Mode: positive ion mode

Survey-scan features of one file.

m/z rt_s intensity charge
109.997 42 7.6e2 -
223.982 42 4.0e2 -
182.955 42 3.8e2 -
671.817 42 1.5e2 -
268.940 42 1.1e2 -
151.032 42 9.9e1 -
214.911 42 8.0e1 -
140.957 43 3.2e2 -
111.006 43 2.9e2 -
112.003 43 2.9e2 -
213.909 43 2.6e2 -
254.934 43 2.4e2 -
200.966 43 2.4e2 -
225.981 43 1.6e2 1
669.824 43 1.4e2 -
183.959 43 1.2e2 -
112.964 43 1.1e2 -
299.890 43 1.1e2 -
642.853 43 1.1e2 -
410.913 43 7.4e1 -
444.817 43 7.1e1 -
413.874 43 1.3e2 -
114.985 44 1.3e2 -
128.016 44 1.2e2 -
320.857 45 5.2e2 -
442.784 46 2.8e2 -
946.543 46 1.3e2 -
778.622 46 1.3e2 -
694.662 46 1.3e2 -
610.705 46 1.1e2 -
1032.486 46 1.1e2 -
526.743 47 3.7e2 -
274.867 47 2.4e2 -
712.637 47 1.6e2 -
444.783 47 1.1e2 -
780.624 47 1.0e2 -
358.827 47 9.3e1 -
696.662 47 8.3e1 -
290.836 47 3.1e3 -
206.874 47 1.8e3 -
542.715 47 1.4e3 1
292.838 47 1.1e3 -
458.755 47 1.0e3 -
208.879 47 6.0e2 -
460.757 47 5.2e2 -
632.633 47 3.2e2 -
626.676 47 2.4e2 -
794.593 47 2.3e2 -
710.638 47 2.1e2 -
878.551 47 2.1e2 -
962.507 47 1.8e2 -
884.513 47 1.5e2 -
880.548 47 1.5e2 -
1138.395 47 1.3e2 -
784.578 47 1.1e2 -
190.907 47 9.6e1 -
1216.379 47 8.7e1 -
702.617 47 7.8e1 -
1049.465 47 7.6e1 -
122.918 48 1.1e3 -
374.799 48 2.3e2 -
124.920 48 2.1e2 -
964.511 48 1.9e2 -
796.592 48 1.9e2 -
628.673 48 1.8e2 -
294.838 48 1.7e2 -
291.844 48 1.7e2 -
382.755 48 1.1e2 -
1130.437 48 1.0e2 -
882.549 48 9.8e1 -
207.886 48 9.3e1 -
952.503 48 7.3e1 -
208.966 49 1.0e3 -
212.841 49 3.3e2 -
175.114 49 8.9e1 -
185.026 49 5.2e2 -
171.011 49 3.4e2 -
222.025 49 1.7e2 -
174.887 50 1.8e2 -
184.068 50 1.5e2 -
305.129 50 8.8e1 -
104.101 50 4.3e2 -
130.043 51 4.4e2 1
104.068 51 1.3e2 -
102.052 51 1.2e2 -
147.071 52 2.5e2 -
215.014 52 1.2e2 -
219.022 52 1.3e2 -
138.049 54 3.7e2 -
293.055 55 4.3e2 -
116.064 55 3.9e2 -
247.040 55 7.2e1 -
264.015 55 7.1e1 -
265.008 55 7.0e1 -
543.116 56 8.1e2 1
383.067 56 7.0e2 1
325.103 56 4.6e2 -
723.174 56 3.9e2 -
335.053 56 3.7e2 -
365.095 56 3.1e2 1
490.168 56 2.4e2 -
343.116 56 2.2e2 -
489.180 56 1.3e2 -
1407.400 56 1.2e2 -
476.151 56 1.0e2 -
147.074 56 9.5e1 -
279.039 56 7.5e1 -
276.111 57 3.0e2 -
127.035 57 2.5e2 -
145.045 57 1.7e2 -
712.179 57 9.1e1 -
123.051 57 9.0e1 -
348.059 57 7.4e2 1
738.136 57 1.6e2 1
484.108 57 1.4e2 -
396.023 57 8.2e1 -
576.080 57 8.0e1 -
263.008 58 4.3e2 -
516.992 60 9.8e1 -
118.082 77 1.5e2 1
348.058 78 8.8e2 1
242.982 83 7.1e1 -
133.027 85 9.4e1 -
150.055 86 1.4e2 -
462.970 88 1.3e2 -
461.961 88 7.6e1 -
222.056 88 7.2e1 -
141.012 88 6.9e1 -
169.007 89 3.0e2 -
113.020 89 1.1e2 -
449.967 89 1.0e2 -
141.015 89 7.8e1 -
405.974 89 7.2e1 -
125.020 89 7.2e1 -
322.079 89 1.2e2 2
450.970 89 1.0e2 -
393.972 90 4.1e2 -
437.962 90 3.4e2 -
337.081 90 3.2e2 2
409.008 90 7.0e1 -
438.968 90 3.0e2 1
129.013 90 2.9e2 -
138.997 90 2.9e2 -
111.004 90 1.0e2 -
157.009 90 9.6e1 -
230.981 90 7.4e1 -
123.040 101 2.3e2 1
165.048 102 2.4e2 1
322.077 105 9.7e1 -
322.074 109 2.8e2 1
643.148 109 9.0e1 1
332.125 110 2.4e2 -
182.072 113 6.2e2 -
613.139 113 4.9e2 1
307.070 113 4.1e2 2
136.070 113 2.4e2 -
484.101 113 1.6e2 -
308.078 113 1.1e2 2
355.064 113 9.1e1 -
183.080 113 8.7e1 -
123.040 113 8.4e1 -
666.054 113 7.4e1 -
166.054 113 7.3e1 -
165.047 113 4.4e2 -
346.046 113 1.2e2 -
147.040 113 1.1e2 -
101.020 114 1.4e2 -
348.062 118 2.1e2 -
269.103 119 2.4e2 -
268.091 119 1.1e3 -
136.058 119 1.9e2 -
133.103 123 7.0e1 -
152.051 123 7.7e1 1
158.957 129 7.7e1 -
158.958 142 8.2e1 -
167.086 153 1.8e2 -
121.080 153 1.3e2 -
219.129 164 7.4e1 -
474.163 176 2.8e2 1
158.959 178 8.2e1 -
501.107 184 7.2e1 -
235.141 187 9.5e1 -
448.183 189 3.3e2 -
188.062 192 6.0e2 -
205.091 192 2.4e2 -
189.069 192 1.1e2 1
561.229 196 1.2e2 1
438.183 214 1.3e2 1
1161.266 216 1.4e2 -
580.127 216 1.2e2 -
584.150 216 1.1e2 -
563.124 216 1.1e2 -
613.121 216 8.6e1 -
581.132 217 3.7e3 1
438.183 218 1.2e2 -
177.050 219 6.9e1 -
158.957 224 9.9e1 1
408.171 226 1.5e2 -
595.149 227 1.3e2 -
581.127 228 4.7e3 -
583.141 228 5.2e2 -
580.128 228 1.2e2 -
613.126 228 1.1e2 1
158.959 228 8.6e1 -
603.117 228 8.6e1 -
580.121 229 1.5e2 -
408.169 231 1.8e2 -
1161.266 231 1.2e2 1
634.043 231 8.1e1 -
582.138 232 1.7e3 -
563.126 232 1.3e2 1
603.108 232 9.0e1 -
584.136 232 9.2e1 -
158.955 232 7.2e1 -
565.135 233 3.9e3 1
1222.287 235 8.7e1 -
612.150 236 3.2e3 1
449.094 236 2.6e2 1
610.137 236 2.2e2 -
664.058 236 1.8e2 -
665.063 236 1.5e2 -
643.134 236 1.4e2 1
1274.195 236 1.2e2 -
609.135 236 9.0e1 -
595.146 240 2.5e2 -
565.136 244 3.5e3 1
727.191 245 9.1e1 -
730.027 245 1.3e2 1
437.979 245 1.1e2 -
340.066 246 5.4e2 -
449.091 247 1.9e3 1
448.085 247 8.0e1 -
565.130 250 5.0e3 -
566.142 250 2.0e3 1
618.054 250 7.3e1 -
547.130 250 2.0e2 1
587.115 250 1.2e2 -
236.175 256 3.5e2 -
596.155 257 3.3e3 1
433.102 257 3.2e2 1
648.061 257 2.2e2 -
649.067 257 1.8e2 -
617.133 257 1.6e2 1
1242.207 257 1.4e2 -
480.210 260 2.2e2 -
757.180 263 5.0e3 1
565.145 263 1.5e2 -
779.154 263 8.2e1 -
811.097 263 7.4e1 1
810.096 263 7.0e1 -
626.165 265 3.1e3 1
787.188 265 3.0e3 1
482.226 265 1.7e2 1
463.111 265 1.6e2 -
647.145 265 1.5e2 1
1302.222 265 9.6e1 1
678.075 266 1.7e2 -
679.077 266 1.4e2 -
480.215 268 1.9e2 1
683.129 272 3.4e2 1
433.104 274 2.8e2 1
757.178 275 1.2e2 1
787.195 276 9.0e1 -
347.161 278 7.7e1 -
339.063 279 1.9e2 -
503.180 280 2.3e2 -
593.138 280 9.7e1 -
311.121 280 9.7e1 -
757.177 280 3.0e2 1
147.041 281 8.0e1 -
787.185 281 7.2e1 -
463.113 283 3.2e2 -
449.099 284 2.3e2 1
339.064 285 9.2e1 -
158.958 287 1.2e2 -
823.186 291 8.0e1 -
801.206 291 4.2e3 1
741.184 292 3.2e3 1
331.074 292 4.0e2 1
493.121 292 3.7e2 1
771.190 293 7.0e3 1
825.116 293 1.1e2 1
793.177 293 1.0e2 -
655.171 295 1.8e2 1
515.144 297 1.4e2 1
639.175 302 7.3e2 1
158.957 304 1.1e2 -
609.168 304 7.9e1 -
577.141 306 3.1e2 1
625.159 307 2.1e2 -
741.186 308 3.8e2 -
158.956 310 1.1e2 -
771.196 311 3.1e2 1
353.077 315 1.7e2 1
158.958 316 1.2e2 -
859.173 316 1.3e2 1
588.064 318 7.7e1 1
493.112 318 3.4e3 1
985.237 318 5.3e2 1
495.130 318 3.6e2 -
1038.143 318 9.4e1 1
331.074 319 7.2e1 -
492.109 319 7.2e1 -
463.110 320 2.5e2 1
214.174 320 7.9e1 -
493.123 331 2.5e2 1
832.201 331 8.5e1 -
745.183 332 8.6e1 -
759.190 332 8.3e1 -
754.227 332 7.6e1 -
719.200 332 4.0e2 1
689.190 332 3.4e2 1
659.181 338 7.6e1 -
801.207 340 1.7e2 1
689.192 343 3.2e2 1
411.030 347 1.0e2 1
158.957 349 1.3e2 -
158.956 357 1.1e2 -
761.210 383 6.0e2 1
801.200 383 1.4e2 1
557.150 384 2.6e2 1
796.247 384 1.2e2 1
130.963 402 7.4e1 -
113.961 407 6.9e1 -
331.074 423 1.4e2 -
275.194 427 1.5e2 1
364.121 427 7.4e1 -
293.205 428 9.3e1 1
351.204 428 8.2e1 -
351.209 429 9.0e1 -
295.219 452 9.2e1 -
353.224 454 9.4e1 -
353.220 458 8.8e1 -
179.136 459 1.9e2 1
161.128 459 1.4e2 1
238.059 459 7.9e1 -
353.226 461 7.2e1 -
549.292 472 1.1e2 -
113.961 482 7.2e1 -
158.957 495 1.5e2 -
128.948 501 7.0e1 -
387.170 539 3.0e2 1
409.153 540 1.3e2 -
432.228 540 1.1e2 -
418.214 540 1.6e2 -
699.341 626 8.6e1 -
476.268 630 8.1e1 -
353.265 631 7.9e1 -
699.349 632 8.1e1 -
158.959 634 9.9e1 -
518.312 634 3.2e2 1
476.266 638 8.9e1 -
519.320 639 1.0e2 -
158.960 646 8.9e1 -
158.957 657 8.5e1 -
277.214 658 8.0e1 -
158.960 660 8.5e1 -
158.956 663 8.5e1 -
277.211 667 7.8e1 -
478.282 670 9.7e1 -
333.235 678 1.6e2 1
487.240 678 7.3e1 -
487.234 679 8.6e1 -
479.286 680 7.4e1 -
478.281 681 2.2e2 -
520.326 685 6.3e2 1
112.013 698 8.8e1 -
521.334 700 1.3e2 -
158.959 702 7.3e1 -
357.249 720 8.4e1 -
335.267 726 7.0e1 -
445.304 729 7.2e1 -
401.279 729 1.3e2 -
357.252 731 1.3e2 -
335.271 731 7.4e1 -
496.328 738 1.9e2 1
139.984 805 6.9e1 -
311.253 807 1.5e2 -
505.241 809 8.3e1 -
505.244 814 9.7e1 -
311.249 819 1.5e2 -
505.240 822 1.1e2 1
311.251 822 1.7e2 1
139.984 845 7.9e1 -
465.254 856 7.6e1 -
465.248 860 7.9e1 -
139.984 866 7.8e1 -
447.240 874 8.5e1 -
465.251 877 9.7e1 -
505.241 882 9.1e1 -
447.241 885 9.3e1 -
139.986 887 9.0e1 -
465.252 887 8.5e1 1
243.880 901 7.1e1 -
139.985 903 1.5e2 -
141.977 903 8.9e1 -
140.991 904 7.4e1 -
143.956 907 1.3e2 -
536.509 908 8.2e1 -
100.505 910 2.1e2 -
